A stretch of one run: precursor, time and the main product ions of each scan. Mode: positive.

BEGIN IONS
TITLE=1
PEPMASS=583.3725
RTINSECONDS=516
200.9499 1
232.9169 1
252.8734 1
311.2955 3
581.3989 1
583.3726 100
END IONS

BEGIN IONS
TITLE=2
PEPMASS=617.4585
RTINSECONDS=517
393.9691 7
455.9838 9
475.9887 8
477.9849 17
540.0039 46
558.0173 15
583.3730 30
583.8723 19
584.3758 11
617.4577 100
END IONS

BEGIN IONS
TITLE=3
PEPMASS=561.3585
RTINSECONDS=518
311.2933 2
559.1295 1
559.5119 1
561.3585 100
END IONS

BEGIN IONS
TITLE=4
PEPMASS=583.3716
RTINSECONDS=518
184.8905 2
252.8797 3
311.2970 5
583.3713 100
END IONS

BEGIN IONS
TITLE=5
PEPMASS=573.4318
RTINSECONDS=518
184.8869 3
226.9469 2
539.3461 38
539.8486 31
540.3488 11
540.8447 3
571.3431 2
573.4329 100
END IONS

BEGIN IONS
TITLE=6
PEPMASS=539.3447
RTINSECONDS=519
200.9506 4
256.2578 1
282.2756 1
311.2920 2
539.3445 100
END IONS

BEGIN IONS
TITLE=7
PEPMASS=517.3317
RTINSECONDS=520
128.9521 1
242.8464 1
311.2923 3
312.2954 1
515.3666 1
517.3313 100
END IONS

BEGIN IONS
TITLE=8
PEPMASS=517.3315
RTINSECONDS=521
128.9512 1
184.8882 1
311.3016 1
517.3319 100
END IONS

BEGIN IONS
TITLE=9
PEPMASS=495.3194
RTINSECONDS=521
158.9629 2
184.8868 1
226.9488 3
311.2961 1
312.2965 1
493.2257 1
495.3180 100
END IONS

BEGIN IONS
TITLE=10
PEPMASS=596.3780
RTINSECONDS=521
190.9236 1
200.9498 5
216.9215 2
226.9490 1
311.2911 1
312.3188 1
336.9254 1
337.3122 1
593.3616 1
596.3774 100
END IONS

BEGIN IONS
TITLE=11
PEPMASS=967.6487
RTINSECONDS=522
140.0673 1
158.9625 1
226.9503 1
964.6166 1
967.6492 100
END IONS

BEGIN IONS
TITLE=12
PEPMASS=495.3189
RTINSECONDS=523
90.9767 6
158.9642 9
184.8885 5
226.9527 4
495.3183 100
END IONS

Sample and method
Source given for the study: Marine Sediment
MS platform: impact
Material: marine reef sediment
Method: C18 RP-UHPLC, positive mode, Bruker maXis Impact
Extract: 50% methanol
Project: SEED Sediment Samples Dec 2018
Accession: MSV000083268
